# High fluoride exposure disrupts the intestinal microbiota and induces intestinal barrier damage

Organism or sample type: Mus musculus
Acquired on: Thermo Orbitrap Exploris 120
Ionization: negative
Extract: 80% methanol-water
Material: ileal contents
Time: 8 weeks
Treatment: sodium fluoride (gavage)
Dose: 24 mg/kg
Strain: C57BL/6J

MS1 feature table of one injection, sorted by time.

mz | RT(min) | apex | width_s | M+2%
596.3225 | 5.00 | 5.3e5 | 3 | -
652.2569 | 5.00 | 4.8e5 | 3 | -
552.3319 | 5.00 | 2.7e6 | 3 | -
625.3582 | 5.00 | 1.5e6 | 3 | -
295.6084 | 5.00 | 2.0e6 | 12 | -
329.2327 | 5.00 | 1.1e6 | 19 | -
444.2782 | 5.00 | 6.8e5 | 2 | -
371.2065 | 5.00 | 4.6e5 | 6 | -
607.4196 | 5.00 | 4.3e5 | 8 | -
403.2151 | 5.00 | 4.2e5 | 10 | -
527.2674 | 5.01 | 2.8e6 | 9 | -
595.3845 | 5.01 | 5.2e5 | 4 | -
362.2901 | 5.01 | 3.4e6 | 2 | -
501.3213 | 5.01 | 1.2e6 | 3 | -
548.2310 | 5.01 | 1.1e6 | 2 | -
352.2614 | 5.01 | 9.7e5 | 2 | -
724.5722 | 5.01 | 9.3e5 | 2 | -
645.3636 | 5.01 | 8.4e5 | 2 | -
192.9284 | 5.01 | 7.4e5 | 7 | -
911.5328 | 5.02 | 4.7e5 | 3 | -
505.3162 | 5.02 | 1.6e6 | 3 | -
499.2712 | 5.02 | 6.4e5 | 4 | -
462.3217 | 5.02 | 6.4e5 | 3 | -
556.3396 | 5.03 | 2.9e6 | 2 | 34
557.3022 | 5.03 | 1.3e6 | 2 | -
583.3591 | 5.03 | 8.8e5 | 2 | -
385.1909 | 5.03 | 7.9e5 | 2 | -
666.2935 | 5.03 | 7.3e5 | 2 | 57
656.2652 | 5.03 | 5.7e5 | 2 | -
618.2949 | 5.03 | 5.6e5 | 2 | -
517.3164 | 5.03 | 2.7e6 | 3 | 10
633.3996 | 5.03 | 1.2e6 | 2 | -
449.1394 | 5.03 | 8.9e5 | 2 | 40
404.2466 | 5.03 | 6.6e5 | 8 | -
879.5978 | 5.03 | 6.6e5 | 3 | -
297.6147 | 5.04 | 2.1e6 | 10 | -
588.3510 | 5.04 | 5.8e5 | 3 | -
387.1878 | 5.04 | 4.2e5 | 3 | -
512.2682 | 5.04 | 1.2e6 | 23 | -
412.3057 | 5.04 | 7.5e5 | 2 | -
377.2324 | 5.04 | 5.5e5 | 10 | -
70.1502 | 5.05 | 9.8e5 | 1 | -
657.3280 | 5.05 | 5.1e5 | 2 | -
469.2955 | 5.05 | 4.9e5 | 2 | -
459.2951 | 5.05 | 4.5e5 | 3 | -
407.3257 | 5.05 | 1.9e6 | 2 | -
599.2311 | 5.05 | 9.7e5 | 3 | -
907.5930 | 5.06 | 8.7e5 | 4 | -
465.3198 | 5.06 | 6.5e5 | 1 | -
473.2736 | 5.06 | 6.3e5 | 2 | -
479.3377 | 5.06 | 5.3e5 | 3 | -
419.3157 | 5.06 | 4.3e5 | 2 | -
590.3242 | 5.06 | 2.9e6 | 3 | 31
731.2721 | 5.06 | 1.9e6 | 3 | 18
483.3105 | 5.06 | 6.6e5 | 2 | -
617.3431 | 5.06 | 6.3e5 | 2 | -
538.3508 | 5.06 | 5.6e5 | 3 | -
351.1835 | 5.06 | 4.2e5 | 7 | -
701.2804 | 5.06 | 4.2e5 | 2 | -
574.2939 | 5.07 | 1.9e6 | 3 | -
944.6235 | 5.07 | 1.0e6 | 2 | 25
622.3348 | 5.07 | 7.6e5 | 2 | -
652.2800 | 5.07 | 7.6e5 | 2 | -
129.0555 | 5.07 | 6.1e5 | 38 | -
700.2773 | 5.07 | 5.6e5 | 2 | -
507.3323 | 5.07 | 5.1e5 | 4 | -
72.6975 | 5.07 | 4.9e5 | 2 | -
566.2966 | 5.07 | 4.9e5 | 2 | -
754.1985 | 5.07 | 4.6e5 | 2 | -
529.2834 | 5.07 | 2.2e6 | 9 | -
797.5557 | 5.07 | 1.8e6 | 3 | -
555.3288 | 5.07 | 5.4e5 | 1 | -
485.3264 | 5.07 | 4.9e5 | 2 | -
491.7549 | 5.07 | 4.7e5 | 2 | -
600.2345 | 5.07 | 4.4e5 | 4 | -
507.2046 | 5.07 | 3.1e6 | 4 | 9
389.2684 | 5.07 | 1.7e6 | 3 | -
434.3114 | 5.07 | 1.4e6 | 2 | -
425.2450 | 5.07 | 7.7e5 | 3 | 33
646.3299 | 5.08 | 6.5e5 | 4 | -
433.2585 | 5.08 | 1.5e6 | 3 | -
868.5918 | 5.09 | 1.5e6 | 2 | -
647.3422 | 5.09 | 1.0e6 | 4 | -
553.2683 | 5.09 | 6.6e5 | 3 | -
438.1023 | 5.09 | 5.6e5 | 3 | -
990.6879 | 5.09 | 5.1e5 | 2 | -
474.2847 | 5.09 | 4.4e5 | 3 | -
729.2567 | 5.09 | 3.6e6 | 3 | -
749.5780 | 5.09 | 2.8e6 | 1 | 11
843.6197 | 5.09 | 2.0e6 | 2 | 15
703.5138 | 5.09 | 1.9e6 | 2 | -
530.2863 | 5.09 | 8.1e5 | 11 | -
504.2628 | 5.09 | 6.3e5 | 7 | -
701.4985 | 5.09 | 6.2e5 | 2 | -
396.1597 | 5.09 | 5.5e5 | 3 | -
547.3209 | 5.09 | 4.9e5 | 6 | -
359.2430 | 5.09 | 4.6e5 | 3 | -
70.0378 | 5.09 | 4.5e5 | 2 | -
205.8393 | 5.09 | 4.4e5 | 3 | -
381.1728 | 5.10 | 3.0e6 | 15 | -
411.1681 | 5.10 | 1.9e6 | 2 | -
425.1999 | 5.10 | 1.6e6 | 9 | -
943.5762 | 5.10 | 1.3e6 | 2 | -
80.1701 | 5.10 | 9.2e5 | 3 | -
639.3736 | 5.10 | 7.7e5 | 3 | -
649.4647 | 5.10 | 6.7e5 | 2 | -
729.4071 | 5.10 | 6.2e5 | 2 | 59
611.7859 | 5.10 | 5.8e5 | 2 | -
402.2308 | 5.10 | 5.6e5 | 7 | -
445.7419 | 5.10 | 5.1e5 | 2 | -
535.2579 | 5.10 | 5.0e5 | 1 | -
483.3330 | 5.10 | 4.8e5 | 2 | -
511.0935 | 5.10 | 4.8e5 | 2 | -
796.5339 | 5.10 | 4.3e5 | 25 | -
347.6396 | 5.10 | 4.2e5 | 11 | -
381.2247 | 5.10 | 2.1e6 | 3 | -
483.2724 | 5.10 | 2.1e6 | 19 | -
719.5087 | 5.10 | 1.7e6 | 3 | -
779.5484 | 5.10 | 1.6e6 | 3 | -
461.1681 | 5.10 | 1.4e6 | 3 | 35
474.0791 | 5.10 | 1.2e6 | 3 | -
476.0756 | 5.10 | 9.0e5 | 3 | 34
78.3102 | 5.10 | 6.9e5 | 2 | -
376.2332 | 5.10 | 6.3e5 | 3 | -
431.1731 | 5.10 | 5.2e5 | 3 | -
453.7387 | 5.11 | 2.4e6 | 2 | -
625.4675 | 5.11 | 1.8e6 | 2 | -
635.3787 | 5.11 | 1.6e6 | 3 | -
432.1367 | 5.11 | 1.1e6 | 3 | -
459.3327 | 5.11 | 8.3e5 | 2 | -
623.3786 | 5.11 | 6.6e5 | 4 | -
384.2201 | 5.11 | 6.5e5 | 2 | -
743.5067 | 5.11 | 5.6e5 | 3 | -
607.1294 | 5.11 | 5.4e5 | 8 | -
117.0191 | 5.11 | 5.0e5 | 47 | -
583.1974 | 5.11 | 4.7e5 | 3 | -
281.7638 | 5.11 | 4.3e5 | 3 | -
293.2115 | 5.11 | 2.5e6 | 3 | -
347.1984 | 5.11 | 1.6e6 | 3 | 37
411.1470 | 5.11 | 1.5e6 | 3 | -
499.2000 | 5.11 | 8.1e5 | 6 | -
605.3323 | 5.11 | 6.3e5 | 3 | -
510.2889 | 5.11 | 6.3e5 | 7 | -
444.0860 | 5.11 | 6.1e5 | 15 | -
426.2026 | 5.11 | 4.5e5 | 9 | -
785.5557 | 5.12 | 3.1e6 | 2 | 14
359.2067 | 5.12 | 8.0e5 | 2 | -
503.2998 | 5.12 | 6.7e5 | 3 | -
211.1335 | 5.12 | 5.5e5 | 2 | -
481.2992 | 5.12 | 4.3e5 | 7 | -
879.5972 | 5.12 | 1.5e6 | 2 | 25
359.2228 | 5.12 | 6.4e5 | 3 | -
419.3155 | 5.12 | 5.4e5 | 2 | -
384.2744 | 5.12 | 5.4e5 | 2 | -
538.2469 | 5.12 | 5.1e5 | 7 | -
699.4674 | 5.13 | 1.8e6 | 2 | -
467.3103 | 5.13 | 9.8e5 | 10 | -
697.4517 | 5.13 | 4.4e5 | 2 | -
771.4521 | 5.13 | 2.8e6 | 2 | 18
499.2898 | 5.13 | 1.0e6 | 5 | -
851.5384 | 5.13 | 9.6e5 | 3 | -
705.5291 | 5.13 | 7.9e5 | 1 | -
551.2858 | 5.13 | 6.4e5 | 3 | -
477.3215 | 5.13 | 5.8e5 | 4 | -
491.3376 | 5.13 | 4.3e5 | 11 | -
465.3212 | 5.14 | 3.6e6 | 2 | -
421.1990 | 5.14 | 2.1e6 | 3 | -
799.5703 | 5.14 | 1.0e6 | 3 | -
637.3580 | 5.14 | 9.5e5 | 3 | -
493.3163 | 5.14 | 9.5e5 | 3 | -
489.7310 | 5.14 | 8.4e5 | 2 | -
447.3107 | 5.14 | 8.3e5 | 3 | -
777.5124 | 5.14 | 7.5e5 | 2 | -
565.2496 | 5.14 | 7.4e5 | 2 | -
778.5236 | 5.14 | 6.1e5 | 3 | -
483.1532 | 5.14 | 6.1e5 | 3 | -
503.3218 | 5.14 | 5.9e5 | 3 | -
503.1580 | 5.14 | 1.1e6 | 3 | -
453.2098 | 5.14 | 6.9e5 | 2 | -
643.3112 | 5.14 | 5.8e5 | 3 | -
591.3529 | 5.14 | 5.3e5 | 4 | -
448.2179 | 5.14 | 9.5e5 | 3 | -
434.2904 | 5.14 | 7.9e5 | 2 | -
335.2222 | 5.14 | 5.5e5 | 3 | -
578.3112 | 5.14 | 4.8e5 | 3 | -
480.2781 | 5.15 | 2.9e6 | 17 | -
645.4934 | 5.15 | 3.6e6 | 2 | 10
467.2987 | 5.15 | 3.0e6 | 3 | -
775.4985 | 5.15 | 4.4e5 | 1 | -
462.3210 | 5.16 | 1.4e6 | 2 | -
745.4188 | 5.16 | 7.5e5 | 2 | 23
421.2949 | 5.16 | 6.9e5 | 3 | -
849.5348 | 5.16 | 6.2e5 | 2 | -
541.2824 | 5.16 | 5.1e5 | 9 | -
609.3990 | 5.16 | 4.2e5 | 3 | -
797.5563 | 5.16 | 1.9e6 | 2 | -
575.2852 | 5.16 | 1.1e6 | 3 | -
489.1940 | 5.16 | 1.1e6 | 2 | -
491.7545 | 5.16 | 1.0e6 | 3 | -
871.5924 | 5.16 | 9.3e5 | 2 | -
